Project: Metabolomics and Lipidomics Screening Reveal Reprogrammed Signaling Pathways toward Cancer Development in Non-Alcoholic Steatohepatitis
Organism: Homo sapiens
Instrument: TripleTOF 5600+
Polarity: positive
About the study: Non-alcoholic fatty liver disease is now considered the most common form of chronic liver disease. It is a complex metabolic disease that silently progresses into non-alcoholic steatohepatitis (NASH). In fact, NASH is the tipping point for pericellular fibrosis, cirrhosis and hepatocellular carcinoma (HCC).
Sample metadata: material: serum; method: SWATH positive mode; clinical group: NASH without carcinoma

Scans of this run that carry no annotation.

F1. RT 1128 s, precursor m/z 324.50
high, over 20%: 163.0765
mid, 5 to 20%: 91.0560 / 105.0337 / 112.8957 / 147.0804 / 164.0804 / 304.3022 / 307.2422 / 312.3293 / 313.2396

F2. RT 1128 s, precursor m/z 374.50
high, over 20%: 163.0751 / 199.0726 / 299.1620
mid, 5 to 20%: 105.0335 / 164.0793 / 257.0737 / 300.1655 / 329.2478 / 347.2588 / 365.1338

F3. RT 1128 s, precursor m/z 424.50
high, over 20%: 199.0740 / 299.1632 / 300.1649 / 399.2526 / 400.2551 / 400.3440 / 401.3432 / 411.2493 / 421.2321 / 422.2376

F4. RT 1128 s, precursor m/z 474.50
high, over 20%: 184.0754 / 227.2005 / 341.0218 / 429.0919 / 445.1241 / 446.1217 / 447.3480 / 457.2983 / 459.3054 / 465.2580

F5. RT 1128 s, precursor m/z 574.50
high, over 20%: 553.3264 / 559.4739 / 561.3154 / 561.4849 / 563.3292 / 564.4356 / 565.3450 / 569.3170 / 570.3286 / 571.3373

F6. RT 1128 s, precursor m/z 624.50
high, over 20%: 355.0673 / 605.4172 / 607.3604 / 610.1814 / 611.1824 / 612.1829 / 615.4356 / 617.4431 / 619.4819 / 620.4228

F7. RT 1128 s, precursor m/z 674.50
high, over 20%: 184.0750 / 341.0206 / 429.0855 / 651.4002 / 654.4305 / 659.3701 / 664.4611 / 665.4298 / 666.4686 / 669.4058

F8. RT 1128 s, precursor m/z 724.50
high, over 20%: 184.0749 / 381.1135 / 644.4900 / 701.5653 / 708.4926 / 709.5102 / 717.5588
mid, 5 to 20%: 703.5800 / 716.5393 / 718.5660

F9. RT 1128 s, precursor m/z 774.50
high, over 20%: 184.0750 / 758.5732 / 759.5780 / 760.5854
mid, 5 to 20%: 227.2029 / 421.2340 / 437.2102 / 761.5863 / 763.4306
low, up to 5%: 756.5055

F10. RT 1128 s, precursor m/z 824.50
high, over 20%: 184.0710 / 399.2486 / 421.2299 / 437.2038 / 807.4412 / 808.4429 / 808.5732 / 809.5847 / 810.5920 / 822.5292

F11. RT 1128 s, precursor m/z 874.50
high, over 20%: 851.4760 / 852.4710 / 853.4775
mid, 5 to 20%: 227.1985 / 797.5377 / 854.4636 / 855.5191 / 857.5578 / 858.5616 / 861.4816

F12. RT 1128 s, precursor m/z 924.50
high, over 20%: 918.6019 / 919.6058
mid, 5 to 20%: 752.3242 / 768.3274 / 886.2374 / 901.6067 / 902.5031 / 906.2767 / 920.6017 / 922.0057

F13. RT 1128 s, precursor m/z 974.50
high, over 20%: 694.3857 / 708.3419 / 952.7039 / 958.1432 / 962.2366 / 962.6345 / 966.6609 / 967.6581 / 968.2085 / 968.6536

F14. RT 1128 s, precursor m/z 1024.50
high, over 20%: 437.2301 / 752.3021 / 1003.3901 / 1006.6396 / 1007.6722 / 1008.7166 / 1009.5178 / 1010.6827 / 1020.4293 / 1020.6078

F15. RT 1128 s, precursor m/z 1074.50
high, over 20%: 942.1670 / 962.1569 / 1050.6643 / 1051.5465 / 1054.2731 / 1055.7960 / 1056.7047 / 1061.5192 / 1064.7322 / 1065.6432

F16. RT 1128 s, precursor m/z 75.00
high, over 20%: 59.0493 / 61.0332
mid, 5 to 20%: 53.0017 / 53.0372 / 60.0800 / 69.0454 / 73.0676
low, up to 5%: 51.0242 / 55.0540 / 70.0653

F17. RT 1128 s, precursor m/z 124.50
high, over 20%: 58.0662 / 59.0498 / 65.0384 / 77.0376 / 118.0870 / 121.0297
mid, 5 to 20%: 59.0733 / 79.0543 / 119.0887 / 120.0795

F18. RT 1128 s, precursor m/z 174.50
high, over 20%: 105.0317 / 135.0438 / 149.0215 / 158.1529
mid, 5 to 20%: 102.0908 / 133.0636 / 158.0978 / 161.0964 / 162.1104 / 163.0763

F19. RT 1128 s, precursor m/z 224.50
high, over 20%: 67.0540 / 121.0630 / 145.0998 / 149.0257 / 161.0975 / 203.1085 / 205.1593 / 219.1762 / 220.1814 / 222.1187

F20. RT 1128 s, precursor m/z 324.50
high, over 20%: 105.0335 / 163.0756 / 304.3007
mid, 5 to 20%: 91.0544 / 112.8937 / 147.0798 / 164.0791 / 297.2390 / 307.2413 / 313.2383

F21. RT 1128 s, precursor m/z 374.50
high, over 20%: 163.0759 / 199.0728 / 299.1633
mid, 5 to 20%: 101.0953 / 105.0334 / 164.0790 / 257.0738 / 300.1663 / 329.2466 / 365.1373

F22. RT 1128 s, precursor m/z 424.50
high, over 20%: 199.0750 / 299.1640 / 300.1683 / 399.2542 / 400.2592 / 400.3441 / 401.2605 / 401.3500 / 411.2548 / 421.2368

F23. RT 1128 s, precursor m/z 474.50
high, over 20%: 59.0599 / 184.0734 / 227.2021 / 341.0189 / 445.1243 / 445.3358 / 457.3025 / 461.3327 / 463.3434 / 465.2599

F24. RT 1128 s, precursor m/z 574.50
high, over 20%: 553.3344 / 559.4691 / 561.3298 / 561.4864 / 563.3310 / 565.3346 / 569.3250 / 570.3353 / 571.3265 / 572.3627

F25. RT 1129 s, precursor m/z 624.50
high, over 20%: 355.0676 / 610.1788 / 611.1831 / 612.1824 / 614.3939 / 619.4620 / 620.4203 / 621.4305
mid, 5 to 20%: 613.1959 / 615.4440

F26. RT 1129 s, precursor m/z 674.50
high, over 20%: 184.0734 / 355.0702 / 429.0894 / 654.4460 / 655.3644 / 659.3771 / 661.3506 / 664.4555 / 665.4454 / 668.3404

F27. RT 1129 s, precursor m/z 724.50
high, over 20%: 184.0735 / 227.2019 / 381.1106 / 701.5612 / 702.5502 / 708.4873 / 709.4490 / 714.4130 / 717.5451 / 720.5353

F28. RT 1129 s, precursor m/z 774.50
high, over 20%: 184.0738 / 758.5679 / 759.5755 / 760.5790
mid, 5 to 20%: 227.2011 / 421.2288 / 437.2043 / 761.5809 / 763.4177
low, up to 5%: 185.0775

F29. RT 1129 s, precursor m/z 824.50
high, over 20%: 184.0748 / 399.2507 / 421.2361 / 437.2072 / 807.4462 / 808.4553 / 808.5818 / 810.5924 / 820.5173 / 822.5369

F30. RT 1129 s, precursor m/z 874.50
high, over 20%: 851.4789 / 852.4775 / 853.4797
mid, 5 to 20%: 227.2001 / 796.5223 / 854.4879 / 856.5665 / 857.5754 / 862.5164 / 866.5615
